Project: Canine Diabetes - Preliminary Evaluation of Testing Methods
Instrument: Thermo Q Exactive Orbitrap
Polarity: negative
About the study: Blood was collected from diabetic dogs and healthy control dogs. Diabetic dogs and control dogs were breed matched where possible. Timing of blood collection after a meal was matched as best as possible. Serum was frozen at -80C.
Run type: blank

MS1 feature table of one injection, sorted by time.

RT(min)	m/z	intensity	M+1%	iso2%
12.51	93.0074	9.5e4	-	-
12.51	315.2538	4.0e4	23	-
12.54	125.8731	2.0e4	-	-
12.56	93.0074	1.0e5	-	-
12.58	500.2782	5.6e4	31	-
12.60	307.1161	4.9e4	-	-
12.60	91.0262	4.1e4	-	-
12.61	195.1389	4.6e4	-	-
12.61	215.8679	2.7e4	-	-
12.61	255.8221	2.6e4	-	-
12.61	257.8190	2.7e4	-	-
12.62	88.9876	2.6e4	-	-
12.63	90.9332	6.8e4	-	-
12.64	300.0667	4.0e4	29	-
12.64	271.0641	3.6e4	-	-
12.64	116.8945	1.9e4	-	-
12.65	290.0381	3.7e4	-	-
12.65	211.0359	1.9e4	-	-
12.65	122.0360	4.4e4	-	-
12.65	134.0360	3.8e4	-	-
12.65	132.0568	3.3e4	-	-
12.65	124.0516	3.3e4	-	-
12.65	148.0516	2.8e4	-	-
12.65	163.0625	2.8e4	-	-
12.65	121.0519	2.4e4	-	-
12.65	125.0357	2.3e4	-	-
12.65	136.0516	2.1e4	-	-
12.65	121.0407	1.9e4	-	-
12.66	91.0296	5.6e4	-	-
12.66	257.0484	4.6e4	-	-
12.66	286.0512	3.7e4	-	-
12.66	90.9332	7.2e4	-	-
12.66	276.0223	3.8e4	25	34
12.66	215.1649	2.3e4	-	-
12.68	93.0074	9.8e4	-	-
12.68	102.9487	5.4e4	-	-
12.68	379.1736	2.6e4	-	-
12.69	107.0360	3.9e4	-	-
12.69	88.9877	3.6e4	-	-
12.71	207.8365	5.2e4	-	-
12.72	197.1180	2.3e4	-	-
12.72	239.1288	8.2e4	17	-
12.72	205.1232	2.3e4	-	-
12.73	93.0074	1.0e5	-	-
12.73	112.9985	8.8e4	-	-
12.73	257.2121	2.0e4	-	-
12.74	368.9761	1.2e5	-	-
12.74	90.9332	7.0e4	-	-
12.74	346.9741	2.6e4	-	-
12.74	240.9107	3.0e4	-	-
12.75	588.3301	8.9e4	36	-
12.75	107.0360	3.8e4	-	-
12.75	500.2780	3.3e4	37	-
12.75	88.9876	4.3e4	-	-
12.76	329.1522	1.2e5	23	31
12.76	258.9155	7.6e4	-	-
12.76	429.1508	3.7e4	25	-
12.76	422.1038	3.5e4	33	-
12.76	439.1057	3.2e4	-	-
12.76	423.1337	2.9e4	-	-
12.76	163.0624	2.1e4	-	-
12.76	95.0249	1.9e4	-	-
12.76	393.1006	8.2e4	41	-
12.76	351.1341	6.3e4	23	44
12.76	412.0748	3.9e4	37	35
12.76	193.1593	3.6e4	-	-
12.76	441.1059	3.4e4	-	-
12.76	122.0361	2.1e4	-	-
12.76	223.9088	2.0e4	-	-
12.77	215.8770	2.1e4	-	-
12.77	351.2302	2.7e4	-	-
12.77	171.9470	2.4e4	-	-
12.77	176.8432	2.0e4	-	-
12.78	205.8395	6.2e4	-	-
12.78	383.2417	4.8e4	-	-
12.78	564.3304	4.3e4	36	-
12.78	526.2937	2.0e4	-	-
12.78	116.9601	2.1e4	-	-
12.79	396.0006	3.0e4	-	-
12.79	359.0841	2.2e4	-	-
12.79	413.0027	2.1e4	37	-
12.79	349.0548	2.0e4	-	-
12.80	183.1388	3.2e4	-	-
12.82	90.9332	6.6e4	-	-
12.83	112.9985	8.5e4	-	-
12.83	163.0624	3.0e4	-	-
12.83	122.0360	2.9e4	-	-
12.83	121.0519	2.1e4	-	-
12.84	335.0510	2.4e4	-	-
12.84	133.0519	2.2e4	-	-
12.85	88.9876	3.4e4	-	-
12.85	148.0516	1.9e4	-	-
12.86	238.0720	2.2e4	-	-
12.88	214.0509	3.2e4	-	-
12.89	249.1493	4.7e4	16	-
12.89	94.9247	6.2e4	-	-
12.89	128.9596	4.1e4	-	-
12.90	229.1808	3.1e4	-	-
12.91	107.0360	4.8e4	-	-
12.91	136.0516	2.7e4	-	-
12.93	90.9332	7.5e4	-	-
12.93	249.1129	1.1e5	15	-
12.93	110.0359	3.7e4	-	-
12.93	117.9200	2.7e4	-	-
12.94	263.1650	7.7e4	21	-
12.94	116.9643	2.0e4	-	-
12.94	194.0819	1.9e4	-	-
12.95	90.9800	3.9e4	-	-
12.95	351.2305	1.1e5	19	33
12.95	285.2069	5.2e4	-	-
12.95	213.8798	4.9e4	-	-
12.95	415.1784	3.1e4	17	38
12.95	177.9031	2.7e4	-	-
12.95	451.2284	2.1e4	-	-
12.95	178.8423	2.1e4	-	-
12.96	161.9028	4.3e4	-	-
12.96	373.2125	2.8e4	-	-
12.96	118.9236	9.4e4	-	-
12.98	130.9361	4.5e4	-	-
12.98	93.0074	9.8e4	-	-
12.99	112.9986	8.0e4	-	-
13.01	243.1962	2.9e4	-	-
13.02	174.9259	7.4e4	-	-
13.02	100.9265	3.1e4	-	-
13.02	107.0441	2.7e4	-	-
13.02	163.0624	2.4e4	-	-
13.03	166.8944	3.5e4	-	-
13.03	179.9026	2.9e4	-	-
13.05	188.9331	4.9e4	-	-
13.06	147.9469	3.5e4	-	-
13.07	90.9332	7.4e4	-	-
13.07	164.8972	8.6e4	-	-
13.08	144.9429	3.9e4	-	-
13.08	116.8949	3.7e4	-	-
13.09	120.9076	5.8e4	-	-
13.09	107.0360	9.5e4	-	-
13.09	109.0405	7.9e4	-	-
13.09	88.9876	7.6e4	-	-
13.09	122.0360	6.0e4	-	-
13.09	124.0516	5.1e4	-	-
13.09	163.0624	4.9e4	-	-
13.09	134.0360	4.6e4	-	-
13.09	133.0519	4.1e4	-	-
13.09	121.0519	3.7e4	-	-
13.09	136.0515	3.4e4	-	-
13.09	148.0516	2.6e4	-	-
13.09	152.0465	2.3e4	-	-
13.09	111.0199	2.1e4	-	-
13.09	82.0294	1.9e4	-	-
13.10	90.9332	7.6e4	-	-
13.10	313.2383	5.4e4	25	-
13.10	123.0565	2.0e4	-	-
13.12	116.9620	4.0e4	-	-
13.12	171.9317	3.9e4	-	-
13.13	89.0240	1.0e5	-	-
13.13	339.1811	2.5e4	-	-
13.13	361.1630	3.9e4	22	-
13.13	266.1509	3.7e4	-	-
13.15	88.9876	5.0e4	-	-
13.15	163.0625	4.8e4	-	-
13.15	107.0441	3.9e4	-	-
13.15	125.0357	2.1e4	-	-
13.15	123.0565	1.9e4	-	-
13.15	124.0516	6.2e4	-	-
13.15	122.0360	5.0e4	-	-
13.15	116.9624	3.8e4	-	-
13.15	136.0516	3.4e4	-	-
13.15	121.0519	3.0e4	-	-
13.15	149.0467	2.3e4	-	-
13.17	90.9800	4.0e4	-	-
13.18	371.2436	2.3e4	-	-
13.19	297.1527	7.0e4	-	-
13.19	266.1031	6.1e4	13	-
13.19	175.9242	2.1e4	-	-
13.19	117.9131	2.8e4	-	-
13.19	223.1338	1.9e4	-	-
13.20	112.9986	7.9e4	-	-
13.20	100.9265	3.3e4	-	-
13.20	150.8895	3.2e4	-	-
13.22	98.9389	8.6e4	-	-
13.22	528.0981	2.1e4	-	-
13.23	406.1083	2.3e4	-	-
13.23	163.0625	3.6e4	-	-
13.23	111.0198	2.0e4	-	-
13.24	93.0074	1.0e5	-	-
13.24	377.1055	2.5e4	-	-
13.24	396.0796	2.1e4	-	-
13.24	189.9216	1.9e4	-	-
13.25	347.1990	2.5e4	-	-
13.26	101.9410	4.5e4	-	-
13.26	239.0677	3.2e4	-	-
13.27	89.0240	1.0e5	-	-
13.27	112.9986	7.7e4	-	-
13.27	313.2383	7.4e4	20	-
13.27	144.9423	3.3e4	-	-
13.27	271.2277	4.7e4	23	-
13.28	122.0360	9.7e4	-	-
13.28	134.0360	6.9e4	-	-
13.28	246.8860	4.2e4	-	-
13.28	149.0468	3.9e4	-	-
13.28	205.9662	3.3e4	-	-
13.28	175.0623	2.6e4	-	-
13.28	120.0203	2.4e4	-	-
13.28	152.0465	2.3e4	-	-
13.28	172.0630	2.0e4	-	-
13.28	163.0625	7.1e4	-	-
13.28	121.0519	5.0e4	-	-
13.28	186.0785	2.4e4	-	-
13.28	108.0202	2.3e4	-	-
13.28	158.0470	2.0e4	-	-
13.30	156.8656	2.2e4	-	-
13.30	154.8686	3.0e4	-	-
13.30	172.8693	2.3e4	-	-
13.30	144.9422	3.1e4	-	-
13.32	164.0466	2.5e4	-	-
13.32	148.0516	5.6e4	-	-
13.32	328.9035	3.9e4	-	-
13.32	126.8810	2.1e4	-	-
13.32	116.8948	4.9e4	-	-
13.33	130.8778	2.2e4	-	-
13.33	300.0667	6.3e4	22	-
13.33	271.0641	5.7e4	22	-
13.33	290.0379	4.9e4	27	35
13.34	163.0624	1.2e5	-	-
13.34	124.0516	1.2e5	-	-
13.34	88.9876	1.1e5	-	-
13.34	136.0516	1.1e5	-	-
13.34	132.0566	8.6e4	-	-
13.34	121.0519	8.0e4	-	-
13.34	134.0360	7.9e4	-	-
13.34	123.9020	6.4e4	-	-
13.34	205.9661	5.9e4	-	-
13.34	107.0250	5.3e4	-	-
13.34	95.0248	5.3e4	-	-
13.34	125.0357	5.1e4	-	-
13.34	108.0202	4.9e4	-	-
13.34	149.0467	4.5e4	-	-
13.34	123.0564	4.5e4	-	-
13.34	140.0466	4.2e4	-	-
13.34	111.0198	4.2e4	-	-
13.34	159.0672	4.0e4	-	-
13.34	80.0249	4.0e4	-	-
13.34	175.0623	4.0e4	-	-
13.34	152.0465	3.9e4	-	-
13.34	113.0354	3.9e4	-	-
13.34	82.0294	3.9e4	-	-
13.34	147.0675	3.9e4	-	-
13.34	150.0671	3.7e4	-	-
13.34	127.0513	3.7e4	-	-
13.34	125.8999	3.7e4	-	-
13.34	161.0464	3.5e4	-	-
13.34	186.0785	3.5e4	-	-
13.34	203.9386	3.1e4	-	-
13.34	138.0672	3.0e4	-	-
13.34	124.0278	2.9e4	-	-
13.34	126.0308	2.7e4	-	-
13.34	123.0200	2.6e4	-	-
13.34	150.0307	2.3e4	-	-
13.34	177.0780	2.2e4	-	-
13.34	191.0572	2.2e4	-	-
13.34	189.0779	2.1e4	-	-
13.34	162.0672	2.0e4	-	-
13.34	116.0352	1.9e4	-	-
13.35	528.3096	1.9e4	-	-
13.36	270.1345	2.0e4	-	-
13.36	97.0405	2.3e4	-	-
13.37	92.9278	4.7e4	-	-
13.37	271.2278	2.4e4	-	-
13.38	116.9618	5.0e4	-	-
13.39	104.0251	3.6e4	-	-
13.39	113.0355	3.0e4	-	-
13.40	96.9597	2.1e4	-	-
13.40	215.8680	2.0e4	-	-
13.41	158.0471	1.9e4	-	-
13.42	112.9986	7.5e4	-	-
13.42	299.2226	2.7e4	-	-
13.42	122.9047	2.3e4	-	-
13.42	96.9693	1.1e5	-	-
13.43	221.9027	3.0e4	-	-
13.44	127.9420	2.4e4	-	-
13.45	269.1309	8.7e4	-	-
13.47	95.0248	6.3e4	-	-
13.47	172.0630	4.0e4	-	-
13.47	84.0280	3.0e4	-	-
13.47	138.0672	3.0e4	-	-
13.47	99.0198	2.8e4	-	-
13.47	98.0356	2.1e4	-	-
13.47	110.0248	2.1e4	-	-
13.47	234.9689	2.0e4	-	-
13.47	202.0736	1.9e4	-	-
13.47	173.0824	2.4e4	-	-
13.48	257.9189	2.6e4	-	-
13.48	160.0628	2.2e4	-	-
13.49	271.2277	2.0e4	-	-
13.49	922.5783	2.0e4	49	-
13.50	145.9416	1.0e5	-	-
13.50	157.8627	3.2e4	-	-
13.50	84.0279	2.8e4	-	-
13.51	116.9619	5.6e4	-	-
13.51	113.0355	3.7e4	-	-
13.51	97.0405	2.8e4	-	-
13.52	90.0094	5.1e4	-	-
13.52	108.0202	4.7e4	-	-
13.52	104.0251	4.0e4	-	-
13.52	144.0566	2.3e4	-	-
13.52	191.0574	2.3e4	-	-
13.52	151.0625	2.3e4	-	-
13.53	132.0566	1.0e5	-	-
13.53	121.0520	9.6e4	-	-
13.53	133.0519	9.3e4	-	-
13.53	123.0564	6.7e4	-	-
13.53	205.9661	6.1e4	-	-
13.53	149.0467	5.0e4	-	-
13.53	152.0464	4.5e4	-	-
13.53	175.0623	4.2e4	-	-
13.53	147.0675	3.8e4	-	-
13.53	127.0514	3.5e4	-	-
13.53	186.0784	3.1e4	-	-
13.53	172.0629	3.0e4	-	-
13.53	177.0781	2.3e4	-	-
13.53	194.9734	2.3e4	-	-
13.53	162.0673	2.2e4	-	-
13.53	205.9372	2.1e4	-	-
13.53	154.0621	2.0e4	-	-
13.53	189.0781	2.0e4	-	-
13.53	135.0312	1.9e4	-	-
13.54	345.1315	4.7e4	12	-
13.54	121.0406	2.9e4	-	-
13.54	160.0628	2.4e4	-	-
13.54	315.2538	2.1e4	-	-
13.54	133.0407	2.1e4	-	-
13.55	309.1738	6.2e4	-	-
13.55	147.9268	6.4e4	-	-
13.56	229.9159	2.0e4	-	-
13.57	112.9986	7.4e4	-	-
13.58	92.9280	4.1e4	-	-
13.60	187.9417	1.0e5	-	-
13.60	116.9620	6.5e4	-	-
13.60	198.0785	2.0e4	-	-
13.60	96.9693	9.2e4	-	-
13.61	116.8949	6.5e4	-	-
13.61	271.2278	2.4e4	-	-
13.61	229.0091	2.1e4	-	-
13.62	85.9460	3.0e4	-	-
13.62	129.0307	2.1e4	-	-
13.63	183.9342	1.9e4	-	-
13.64	98.9389	1.2e5	-	-
13.65	816.5311	2.2e4	-	-
13.65	152.9254	2.1e4	-	-
13.66	137.8981	4.8e4	-	-
13.66	259.0356	2.9e4	-	-
13.66	113.9264	5.1e4	-	-
13.66	208.0978	1.9e4	-	-
13.67	124.0278	2.5e4	-	-
13.68	98.9389	1.1e5	-	-
13.68	256.0978	3.6e4	-	-
13.68	850.5613	2.0e4	-	-
13.68	255.8221	2.0e4	-	-
13.69	134.0723	2.4e4	-	-
13.69	162.0672	2.3e4	-	-
13.69	313.2383	3.7e4	-	-
13.69	353.2000	3.6e4	-	-
13.70	926.5206	2.1e4	-	-
13.71	93.0073	1.1e5	-	-
13.71	112.9986	7.0e4	-	-
13.71	125.9290	3.0e4	-	-
13.72	90.9800	3.8e4	-	-
13.72	197.8079	4.6e4	-	-
13.72	195.8110	4.1e4	-	-
13.72	160.8421	3.8e4	-	-
13.72	580.0703	2.5e4	-	-
13.72	199.8050	2.5e4	-	-
13.73	116.9620	7.1e4	9	-
13.73	90.0093	6.0e4	-	-
13.73	126.0310	3.4e4	-	-
13.73	124.0277	3.0e4	-	-
13.73	118.9234	6.4e4	-	-
13.74	162.0672	2.6e4	-	-
13.75	84.9902	2.6e4	-	-
13.75	229.9371	2.4e4	-	-
13.76	140.8872	2.9e4	-	-
13.76	173.0466	2.0e4	-	-
13.77	104.0251	4.6e4	-	-
13.77	98.0356	3.1e4	-	-
13.77	271.2277	3.0e4	-	-
13.77	166.0620	2.9e4	-	-
13.77	205.9371	2.7e4	-	-
13.77	151.0625	2.4e4	-	-
13.77	154.0621	2.4e4	-	-
13.77	146.0360	2.3e4	-	-
13.77	142.9821	1.9e4	-	-
13.77	162.0777	1.9e4	-	-
13.77	362.8751	5.2e4	32	-
13.77	222.0771	3.6e4	-	-
13.77	135.0311	2.4e4	-	-
13.77	184.0628	2.2e4	-	-
13.77	187.0622	2.2e4	-	-
13.77	172.8708	1.9e4	-	-
13.78	178.8424	2.4e4	-	-
13.80	147.0676	5.0e4	-	-
